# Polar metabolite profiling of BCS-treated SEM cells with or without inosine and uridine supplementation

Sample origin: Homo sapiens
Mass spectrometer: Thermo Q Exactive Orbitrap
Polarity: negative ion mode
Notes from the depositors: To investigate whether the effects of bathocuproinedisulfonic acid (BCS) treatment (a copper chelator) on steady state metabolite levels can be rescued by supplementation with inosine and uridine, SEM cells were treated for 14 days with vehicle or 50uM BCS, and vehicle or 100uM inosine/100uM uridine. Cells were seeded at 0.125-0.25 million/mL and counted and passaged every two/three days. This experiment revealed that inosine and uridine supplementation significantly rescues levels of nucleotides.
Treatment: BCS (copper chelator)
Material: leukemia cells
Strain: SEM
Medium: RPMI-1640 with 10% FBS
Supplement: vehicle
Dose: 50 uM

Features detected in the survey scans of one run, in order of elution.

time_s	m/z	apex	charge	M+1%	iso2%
431	141.021	2.1e5	-	-	-
431	397.008	1.9e5	-	-	-
431	193.009	1.3e5	-	-	-
431	304.068	1.3e5	-	-	-
431	139.024	1.2e5	-	-	-
431	180.068	1.2e5	-	-	-
431	363.074	1.2e5	-	-	-
431	274.002	1.1e5	-	-	-
431	84.009	9.7e4	-	-	-
432	343.052	6.7e5	-	-	-
432	144.968	2.7e5	-	-	-
432	128.000	1.0e5	-	-	-
432	216.032	9.9e4	-	-	-
433	160.026	5.2e5	-	-	-
433	362.054	5.2e5	-	-	-
433	166.055	3.5e5	-	-	-
433	391.069	2.8e5	-	-	-
433	354.057	2.3e5	-	-	-
433	295.885	2.1e5	-	-	-
433	131.000	1.6e5	-	-	-
433	352.068	1.5e5	-	-	-
433	398.956	1.3e5	-	-	-
434	71.014	1.3e6	-	-	-
434	310.049	9.1e5	1	22	-
434	253.057	2.2e5	-	-	-
434	123.903	2.0e5	-	-	-
434	465.069	1.6e5	-	-	-
434	332.031	1.4e5	-	-	-
434	223.046	1.3e5	-	-	-
434	112.014	1.2e5	-	-	-
434	129.057	1.2e5	-	-	-
434	185.113	1.0e5	-	-	-
434	330.021	9.8e4	-	-	-
434	148.995	9.6e4	-	-	-
435	239.004	1.4e5	-	-	-
435	625.950	1.1e5	-	-	-
435	389.054	1.0e5	-	-	-
437	323.043	1.2e6	1	13	-
437	316.036	6.6e5	-	-	-
437	333.027	3.6e5	-	-	-
437	284.268	2.0e5	-	-	-
437	198.986	1.5e5	-	-	-
437	183.031	8.4e4	-	-	-
438	350.041	7.2e5	-	-	-
438	352.057	5.1e5	-	-	-
438	421.043	3.1e5	-	-	-
438	322.046	3.0e5	-	-	-
438	367.988	2.7e5	-	-	-
438	437.074	2.6e5	-	-	-
438	331.028	2.4e5	-	-	-
438	128.984	2.3e5	-	-	-
438	312.172	2.1e5	-	-	-
438	205.160	1.4e5	-	-	-
438	115.041	1.3e5	-	-	-
438	471.205	1.3e5	-	-	-
438	358.040	1.2e5	-	-	-
439	397.043	2.1e5	-	-	-
439	367.014	1.7e5	-	-	-
439	361.039	1.5e5	-	-	-
439	395.007	1.2e5	-	-	-
439	405.067	1.2e5	-	-	-
439	294.993	1.1e5	-	-	-
440	116.984	2.4e5	-	-	-
440	313.017	1.7e5	-	-	-
440	175.033	1.7e5	-	-	-
440	367.032	1.5e5	-	-	-
440	193.036	1.3e5	-	-	-
440	212.998	1.2e5	-	-	-
441	289.037	1.5e6	-	-	-
441	344.031	5.4e5	-	-	-
441	288.041	4.3e5	-	-	-
441	382.051	4.1e5	-	-	-
441	171.008	3.9e5	-	-	-
441	144.991	1.9e5	-	-	-
441	479.084	1.7e5	-	-	-
441	131.025	1.4e5	-	-	-
441	374.053	1.3e5	-	-	-
441	390.073	1.2e5	-	-	-
441	96.960	1.1e5	-	-	-
442	380.052	8.1e5	-	-	-
442	339.200	7.1e5	-	-	-
442	422.996	6.6e5	-	-	-
442	379.006	5.3e5	-	-	-
442	189.022	5.0e5	-	-	-
442	375.998	4.8e5	-	-	-
442	318.096	3.5e5	-	-	-
442	302.052	2.4e5	-	-	-
442	285.025	2.1e5	-	-	-
442	245.971	1.8e5	-	-	-
442	461.074	1.6e5	-	-	-
442	381.067	1.4e5	-	-	-
442	264.072	1.4e5	-	-	-
442	188.026	1.1e5	-	-	-
443	202.974	4.9e5	-	-	-
443	99.007	1.1e5	-	-	-
443	85.009	8.9e4	-	-	-
445	439.148	6.1e5	1	22	-
445	145.033	3.7e5	-	-	-
445	348.046	2.2e5	-	-	-
445	170.011	1.2e5	-	-	-
